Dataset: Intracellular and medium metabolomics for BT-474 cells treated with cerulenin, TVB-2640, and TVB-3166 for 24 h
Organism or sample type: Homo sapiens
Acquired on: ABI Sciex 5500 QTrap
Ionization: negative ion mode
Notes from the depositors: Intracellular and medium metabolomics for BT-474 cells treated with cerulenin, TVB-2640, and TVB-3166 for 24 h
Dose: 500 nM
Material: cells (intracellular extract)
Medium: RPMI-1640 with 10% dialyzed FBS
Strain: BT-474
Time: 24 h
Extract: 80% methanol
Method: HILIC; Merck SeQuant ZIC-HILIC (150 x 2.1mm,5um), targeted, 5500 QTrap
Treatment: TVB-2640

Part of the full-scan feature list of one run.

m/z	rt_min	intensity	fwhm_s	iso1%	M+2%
269.249	1.44	4.0e4	22	-	-
255.230	1.58	7.1e5	20	-	-
253.217	1.58	1.9e5	20	-	-
227.202	1.60	4.6e4	11	-	-
78.960	1.63	2.3e4	6	-	-
78.960	1.63	1.2e4	9	-	-
78.960	1.63	7.0e3	7	-	-
93.035	1.65	5.3e5	5	-	-
195.045	1.65	3.1e5	5	-	-
88.052	1.75	7.0e4	11	-	-
78.960	1.97	3.7e2	6	-	-
78.960	2.06	7.4e2	6	-	-
78.960	2.12	2.1e2	4	-	-
78.960	2.18	3.3e2	3	-	-
78.960	2.33	2.5e2	3	-	-
78.960	2.48	3.3e2	4	-	-
78.960	2.63	5.4e2	4	-	-
93.035	2.76	2.3e6	3	-	-
195.045	2.76	1.5e6	3	-	-
78.960	2.77	5.8e4	3	-	-
88.052	2.78	1.8e6	3	-	-
73.030	2.78	1.3e6	3	-	-
59.014	2.78	9.0e5	120	-	-
78.960	2.79	2.6e4	7	-	-
78.960	2.81	8.5e4	5	-	-
87.009	3.02	1.4e5	19	-	-
71.014	3.04	2.1e5	19	-	-
78.960	3.25	7.6e3	3	-	-
44.998	3.28	1.5e6	120	-	-
78.960	3.29	6.0e3	20	-	-
78.960	3.39	5.5e3	3	-	-
78.960	3.63	3.2e3	4	-	-
78.960	3.70	3.1e3	11	-	-
147.045	3.85	9.2e5	18	-	-
78.960	3.85	2.3e3	3	-	-
78.960	3.91	9.5e2	4	-	-
78.960	3.97	1.6e3	7	-	-
78.960	3.97	1.2e3	3	-	-
78.960	4.06	1.9e3	7	-	-
78.960	4.08	1.6e3	7	-	-
78.960	4.11	8.8e2	2	-	-
87.009	4.15	7.0e2	15	-	-
78.960	4.24	2.6e3	5	-	-
78.960	4.25	1.4e3	4	-	-
78.960	4.30	2.5e3	3	-	-
78.960	4.32	1.1e3	4	-	-
78.960	4.36	1.2e3	4	-	-
78.960	4.40	1.3e4	3	-	-
408.011	4.49	2.2e3	6	-	-
78.960	4.56	2.4e3	3	-	-
408.011	4.58	3.5e3	8	-	-
408.011	4.62	2.6e3	3	-	-
78.960	4.64	7.8e3	5	-	-
78.960	4.67	7.0e3	2	-	-
408.011	4.67	2.7e3	2	-	-
78.960	4.85	1.3e3	8	-	-
408.011	4.87	2.0e4	2	-	-
408.011	4.90	9.1e2	4	-	-
78.960	4.92	2.9e3	10	-	-
408.011	4.94	3.4e4	6	-	-
78.960	4.96	4.7e5	11	-	-
408.011	4.97	3.3e4	2	-	-
408.011	5.05	1.7e4	5	-	-
408.011	5.06	1.2e4	3	-	-
408.011	5.09	1.2e4	9	-	-
78.960	5.14	1.6e4	4	-	-
408.011	5.14	7.2e3	4	-	-
78.960	5.17	3.2e3	8	-	-
408.011	5.21	2.6e3	3	-	-
87.009	5.28	7.2e3	29	-	-
408.011	5.34	2.5e3	4	-	-
78.960	5.38	2.1e4	5	-	-
78.960	5.39	2.8e4	3	-	-
408.011	5.39	1.1e4	3	-	-
408.011	5.40	1.4e4	3	-	-
408.011	5.43	3.5e4	2	-	-
78.960	5.44	1.8e5	3	-	-
408.011	5.45	7.1e4	3	-	-
78.960	5.48	3.1e5	2	-	-
408.011	5.49	1.5e5	3	-	-
78.960	5.51	4.8e5	2	-	-
408.011	5.52	2.1e5	2	-	-
272.900	5.52	6.7e2	11	-	-
78.960	5.54	3.4e3	8	-	-
408.011	5.55	2.5e5	3	-	-
78.960	5.56	7.1e5	6	-	-
408.011	5.56	2.7e5	3	-	-
408.011	5.58	2.5e5	7	-	-
78.960	5.61	5.5e5	5	-	-
408.011	5.61	2.0e5	3	-	-
78.960	5.68	2.2e5	6	-	-
78.960	5.70	1.1e5	4	-	-
408.011	5.72	2.8e4	3	-	-
408.011	5.73	2.8e4	4	-	-
408.011	5.79	1.8e4	3	-	-
87.009	5.79	8.3e3	8	-	-
120.012	5.80	6.8e5	7	-	-
88.040	5.80	2.5e4	73	-	-
408.011	5.80	1.3e4	4	-	-
78.960	5.91	2.0e4	6	-	-
408.011	5.92	8.0e2	9	-	-
78.960	5.98	1.3e4	4	-	-
78.960	6.01	2.5e3	8	-	-
408.011	6.03	4.5e3	7	-	-
408.011	6.09	1.1e3	4	-	-
78.960	6.11	2.7e4	4	-	-
78.960	6.12	7.9e3	10	-	-
78.960	6.14	5.7e4	4	-	-
272.900	6.16	8.4e5	12	-	-
78.960	6.17	7.2e4	5	-	-
408.011	6.17	8.8e3	3	-	-
408.011	6.21	3.4e4	4	-	-
88.040	6.22	1.7e5	4	-	-
78.960	6.22	4.3e4	3	-	-
73.033	6.27	2.9e4	23	-	-
88.040	6.29	1.1e6	5	-	-
408.011	6.29	1.7e5	5	-	-
78.960	6.30	5.7e5	4	-	-
408.011	6.30	2.3e5	10	-	-
88.040	6.34	1.9e6	6	-	-
78.960	6.34	6.9e5	4	-	-
408.011	6.37	2.3e5	6	-	-
102.056	6.42	1.4e7	16	-	-
128.035	6.42	9.8e6	12	-	-
78.960	6.42	5.9e5	7	-	-
78.960	6.47	4.6e2	10	-	-
79.957	6.48	1.9e6	9	-	-
115.004	6.62	2.9e6	5	-	-
408.011	6.62	1.0e4	4	-	-
88.040	6.63	9.9e6	10	-	-
78.960	6.63	2.2e4	8	-	-
115.004	6.67	3.4e6	6	-	-
78.960	6.67	2.3e4	4	-	-
71.014	6.69	4.2e5	6	-	-
88.040	6.70	9.9e6	11	-	-
78.960	6.72	1.6e4	14	-	-
87.009	6.72	1.2e4	13	-	-
115.004	6.74	2.0e6	5	-	-
408.011	6.74	6.2e3	4	-	-
408.011	6.81	5.1e3	5	-	-
408.011	6.85	4.1e3	5	-	-
408.011	6.88	4.4e3	3	-	-
408.011	6.92	2.4e3	8	-	-
73.033	6.93	3.0e6	11	-	-
99.009	6.93	3.6e5	11	-	-
408.011	6.95	3.1e3	4	-	-
408.011	6.99	2.8e3	6	-	-
78.960	7.02	1.9e3	4	-	-
78.960	7.02	9.7e2	4	-	-
78.960	7.13	2.6e3	8	-	-
78.960	7.15	2.4e3	4	-	-
78.960	7.18	1.4e4	15	-	-
408.011	7.20	5.8e3	12	-	-
78.960	7.22	1.3e4	14	-	-
408.011	7.22	4.0e3	7	-	-
74.007	7.29	4.2e4	11	-	-
120.012	7.30	1.4e5	12	-	-
408.011	7.48	4.8e3	10	-	-
78.960	7.48	2.2e3	10	-	-
115.004	7.52	8.6e6	13	-	-
71.014	7.52	4.0e6	10	-	-
71.014	7.54	9.8e5	10	-	-
408.011	7.56	1.6e4	7	-	-
408.011	7.57	1.6e4	5	-	-
78.960	7.57	2.9e3	6	-	-
408.011	7.61	1.4e4	3	-	-
408.011	7.65	1.1e4	3	-	-
408.011	7.78	7.5e3	5	-	-
78.960	7.80	8.2e3	3	-	-
408.011	7.88	8.1e4	7	-	-
408.011	7.90	1.2e5	11	-	-
408.011	7.94	1.2e5	8	-	-
426.020	7.94	6.4e4	12	-	-
78.960	7.94	5.8e4	11	-	-
408.011	7.96	2.4e4	5	-	-
78.960	7.96	1.2e4	11	-	-
78.960	8.00	8.7e3	11	-	-
87.009	8.02	2.0e4	19	-	-
408.011	8.04	4.9e4	5	-	-
408.011	8.08	2.1e4	3	-	-
78.960	8.18	6.3e3	15	-	-
408.011	8.20	1.3e3	7	-	-
78.960	8.22	5.5e3	8	-	-
408.011	8.28	8.9e2	10	-	-
408.011	8.39	1.3e3	10	-	-
426.020	8.39	3.1e2	11	-	-
408.011	8.41	1.2e3	4	-	-
408.011	8.43	4.2e2	4	-	-
408.011	8.65	8.0e2	4	-	-
426.020	8.66	2.7e2	8	-	-
78.960	8.74	1.7e3	5	-	-
408.011	8.74	8.9e2	3	-	-
408.011	8.81	6.0e2	4	-	-
78.960	8.84	1.1e3	5	-	-
173.009	8.85	1.1e6	24	-	-
111.009	8.87	9.5e6	29	-	-
408.011	8.87	4.0e2	7	-	-
78.960	8.91	3.3e3	5	-	-
78.960	8.95	3.9e3	11	-	-
408.011	8.98	7.0e2	4	-	-
408.011	9.10	6.0e2	4	-	-
408.011	9.20	4.0e2	8	-	-
408.011	9.21	8.0e2	3	-	-
78.960	9.30	2.4e3	8	-	-
408.011	9.35	6.0e2	7	-	-
78.960	9.70	9.3e2	4	-	-
156.078	11.76	1.4e2	18	-	-
131.083	12.90	2.2e6	18	-	-
156.078	12.90	1.3e5	18	-	-
111.009	15.16	1.5e4	19	-	-
173.009	15.56	8.7e3	34	-	-
